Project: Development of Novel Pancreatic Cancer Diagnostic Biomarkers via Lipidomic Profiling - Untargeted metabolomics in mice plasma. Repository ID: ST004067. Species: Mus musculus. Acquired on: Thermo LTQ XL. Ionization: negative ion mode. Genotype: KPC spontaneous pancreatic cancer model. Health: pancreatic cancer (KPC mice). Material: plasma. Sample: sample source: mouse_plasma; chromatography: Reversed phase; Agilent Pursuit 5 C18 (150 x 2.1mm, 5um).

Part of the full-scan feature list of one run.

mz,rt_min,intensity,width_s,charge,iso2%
193.0,8.46,3.6e4,11,-,-
160.9,8.48,3.3e4,12,-,-
543.5,8.51,5.7e4,8,1,-
609.6,8.58,2.5e4,5,-,-
115.4,8.59,4.2e4,9,-,-
146.0,8.59,3.5e4,38,-,-
285.2,8.59,2.6e4,38,-,-
229.1,8.60,3.0e4,28,-,-
271.2,8.60,3.0e4,34,-,-
138.0,8.60,2.5e4,55,-,-
257.2,8.62,3.2e4,42,-,-
243.2,8.63,3.0e4,44,-,-
139.0,8.65,3.6e4,42,-,-
145.1,8.67,2.7e4,28,-,-
181.0,8.67,4.0e4,21,-,-
239.1,8.70,2.5e4,37,-,-
249.0,8.72,5.0e4,20,-,-
127.0,8.73,2.6e4,20,-,-
115.4,8.74,3.7e4,25,-,-
844.6,8.77,3.5e4,8,-,-
241.1,8.80,2.8e4,21,-,-
131.1,8.83,2.5e4,11,-,-
187.1,8.84,3.6e4,24,-,-
159.1,8.84,2.5e4,7,-,-
250.1,8.90,8.7e4,147,-,-
199.0,8.90,2.9e4,29,-,-
806.6,8.90,2.9e4,3,-,-
175.0,8.96,3.3e4,23,-,-
159.0,8.96,2.6e4,33,-,-
103.0,8.98,2.6e4,12,-,-
153.0,8.99,2.0e4,9,-,-
160.9,9.01,3.1e4,26,-,-
201.1,9.01,3.0e4,39,-,-
173.0,9.02,3.1e5,64,-,-
832.6,9.02,7.0e4,13,1,-
111.0,9.02,5.7e4,119,-,-
527.4,9.02,4.4e4,7,-,-
193.0,9.02,3.2e4,14,-,-
115.4,9.18,2.5e4,4,-,-
855.7,9.19,3.5e4,9,-,-
145.1,9.22,2.2e4,8,-,-
313.3,9.28,3.1e4,24,-,-
201.1,9.33,3.1e4,32,-,-
138.0,9.34,2.5e4,21,-,-
215.1,9.35,2.9e4,22,-,-
187.1,9.37,3.6e4,29,-,-
146.0,9.39,2.8e4,6,-,-
327.3,9.39,2.7e4,8,-,-
690.6,9.45,5.0e4,10,-,-
691.6,9.48,2.5e4,3,-,-
327.3,9.54,2.4e4,5,-,-
527.4,9.59,7.6e4,10,-,-
684.6,9.64,1.3e5,8,1,-
828.7,9.64,5.6e4,10,-,-
854.7,9.67,8.7e4,11,1,-
710.6,9.72,7.0e4,10,1,-
257.2,9.72,4.7e4,66,-,-
173.1,9.73,5.7e4,122,-,-
285.2,9.73,4.8e4,64,-,-
243.2,9.73,4.4e4,68,-,-
299.3,9.73,4.2e4,66,-,-
115.4,9.77,5.3e4,18,-,-
146.0,9.77,4.4e4,22,-,-
271.2,9.85,4.2e4,72,-,-
313.3,9.88,3.8e4,37,-,-
571.5,9.92,1.8e5,9,1,-
113.0,9.94,5.1e5,60,-,-
181.0,9.94,1.2e5,43,-,-
139.0,9.94,7.9e4,38,-,-
157.0,9.94,7.0e4,34,-,-
155.0,9.94,6.4e4,45,-,-
103.0,9.94,5.5e4,41,-,-
229.2,9.94,4.5e4,59,-,-
249.0,10.08,2.1e5,41,-,-
316.9,10.08,1.1e5,38,-,-
115.4,10.08,4.1e4,7,-,-
384.9,10.08,4.0e4,23,-,-
238.9,10.08,4.0e4,22,-,-
306.9,10.08,3.5e4,15,-,-
201.1,10.23,2.7e4,12,-,-
857.7,10.35,8.5e4,14,1,-
831.7,10.35,2.8e4,8,-,-
146.0,10.47,3.2e4,23,-,-
698.6,10.48,7.2e4,10,1,-
641.6,10.48,4.9e4,12,-,-
115.4,10.48,3.8e4,27,-,-
229.2,10.53,3.5e4,116,-,-
327.3,10.53,2.2e4,6,-,-
271.2,10.54,2.9e4,14,-,-
313.3,10.54,2.8e4,12,-,-
201.1,10.54,2.7e4,15,-,-
666.6,10.69,1.2e5,11,1,-
656.6,10.69,3.4e4,4,-,-
692.6,10.70,2.0e5,11,1,-
682.6,10.75,6.0e4,11,-,-
175.0,11.00,2.4e4,14,-,-
327.3,11.01,2.7e4,24,-,-
271.2,11.03,3.0e4,48,-,-
313.3,11.13,3.0e4,30,-,-
257.2,11.29,3.4e4,111,-,-
712.6,11.40,6.3e4,13,1,-
187.0,11.41,2.7e4,11,-,-
243.2,11.42,3.1e4,57,-,-
327.3,11.52,2.1e4,5,-,-
285.2,11.60,3.3e4,79,-,-
299.3,11.60,3.2e4,52,-,-
115.4,11.60,3.2e4,35,-,-
313.3,11.64,2.7e4,15,-,-
680.6,11.65,5.7e4,11,-,-
299.3,11.71,2.8e4,6,-,-
599.5,11.78,3.0e5,11,1,-
243.2,11.80,2.9e4,10,-,-
285.2,11.82,3.1e4,25,-,-
115.3,11.89,3.5e4,10,-,-
243.2,12.04,2.7e4,8,-,-
138.0,12.04,2.7e4,26,-,-
105.0,12.04,2.6e4,23,-,-
129.0,12.12,2.2e4,9,-,-
187.1,12.15,2.4e4,12,-,-
175.0,12.16,3.9e4,78,-,-
187.0,12.29,3.2e4,39,-,-
157.0,12.43,7.8e4,116,-,-
187.1,12.43,3.2e4,15,-,-
229.2,12.43,3.1e4,24,-,-
243.2,12.43,2.9e4,24,-,-
613.5,12.43,2.9e4,8,-,-
127.0,12.43,2.8e4,28,-,-
285.2,12.43,2.6e4,28,-,-
201.1,12.54,2.2e4,7,-,-
257.2,12.56,3.4e4,28,-,-
669.6,12.56,3.2e4,9,-,-
299.3,12.56,2.5e4,3,-,-
271.2,12.56,2.5e4,10,-,-
187.1,12.63,2.3e4,11,-,-
129.0,12.64,2.4e4,15,-,-
115.3,12.65,3.5e4,27,-,-
694.6,12.79,1.3e5,11,1,-
684.6,12.79,4.8e4,11,-,-
175.0,12.79,2.2e4,5,-,-
229.2,12.84,2.5e4,74,-,-
187.0,12.84,2.5e4,15,-,-
115.4,13.02,2.8e4,12,-,-
173.1,13.47,3.0e4,30,-,-
285.2,13.61,2.8e4,189,-,-
243.2,13.61,2.6e4,78,-,-
271.2,13.61,2.3e4,76,-,-
313.3,13.61,2.2e4,22,-,-
452.9,13.86,2.0e4,8,-,-
173.1,14.20,2.8e4,10,-,-
313.3,14.20,2.3e4,18,-,-
627.6,14.24,1.2e5,14,1,-
115.4,14.24,2.4e4,4,-,-
299.3,14.29,3.1e4,140,-,-
187.0,14.43,2.2e4,5,-,-
313.3,14.61,2.7e4,18,-,-
452.9,14.67,2.2e4,5,-,-
138.0,14.72,1.9e4,5,-,-
257.2,14.93,3.0e4,189,-,-
243.2,14.97,2.1e4,5,-,-
313.3,15.29,2.0e4,6,-,-
299.3,15.38,2.4e4,30,-,-
243.2,15.55,2.1e4,17,-,-
243.2,15.74,2.1e4,10,-,-
229.2,15.76,2.1e4,12,-,-
243.2,15.96,2.0e4,6,-,-
452.9,16.01,2.5e4,5,-,-
299.3,16.01,2.3e4,11,-,-
452.9,16.19,2.6e4,11,-,-
299.3,16.22,2.4e4,5,-,-
285.2,16.22,2.4e4,13,-,-
115.4,16.25,2.4e4,6,-,-
285.2,16.38,2.3e4,9,-,-
243.0,16.42,2.8e4,152,-,-
173.1,16.52,2.8e4,17,-,-
105.0,16.52,2.4e4,3,-,-
187.0,16.56,2.1e4,4,-,-
229.2,16.60,2.1e4,7,-,-
257.2,16.70,2.6e4,17,-,-
452.9,16.75,2.3e4,6,-,-
285.2,16.88,2.3e4,5,-,-
139.0,17.02,1.3e5,32,-,-
105.0,17.02,3.2e4,34,-,-
97.0,17.19,4.1e4,27,-,-
219.0,17.25,3.3e4,18,-,-
130.0,17.44,5.5e4,26,-,-
306.9,17.45,9.1e4,35,-,-
159.0,17.48,6.7e4,10,-,-
155.0,17.54,3.4e5,15,-,-
384.9,17.54,2.8e5,15,-,-
129.0,17.54,1.0e5,17,-,-
113.0,17.58,1.9e6,17,-,-
249.0,17.58,1.2e6,16,-,-
316.9,17.58,7.3e5,16,-,-
181.0,17.58,6.0e5,17,-,-
242.9,17.61,4.7e5,16,-,-
227.0,17.61,2.7e5,12,-,-
310.9,17.61,2.3e5,12,-,-
378.9,17.61,1.8e5,9,-,-
295.0,17.61,1.5e5,9,-,-
238.9,17.61,1.0e5,49,-,-
269.0,17.61,8.1e4,5,-,-
159.0,17.64,3.5e5,7,-,-
175.0,17.73,1.3e6,17,-,-
159.0,17.73,3.8e5,8,-,-
304.9,17.73,3.0e5,8,-,-
189.0,17.73,2.2e5,13,-,-
288.9,17.73,2.1e5,7,-,-
262.9,17.73,9.1e4,8,-,-
173.0,17.73,6.6e4,28,-,-
161.0,17.74,2.4e5,12,-,-
145.0,17.74,6.4e4,5,-,-
147.0,17.74,5.8e4,10,-,-
131.0,17.74,5.6e4,4,-,-
164.9,17.76,1.3e5,17,-,-
139.0,17.76,5.7e4,41,-,-
130.0,17.83,3.9e4,72,-,-
147.0,18.84,2.9e4,36,-,-
219.0,18.86,2.6e4,5,-,-
219.0,19.11,2.9e4,50,-,-
254.9,19.13,2.8e4,6,-,-
378.9,19.34,3.2e4,20,-,-
378.9,19.59,2.8e4,15,-,-
130.0,19.85,2.6e4,4,-,-
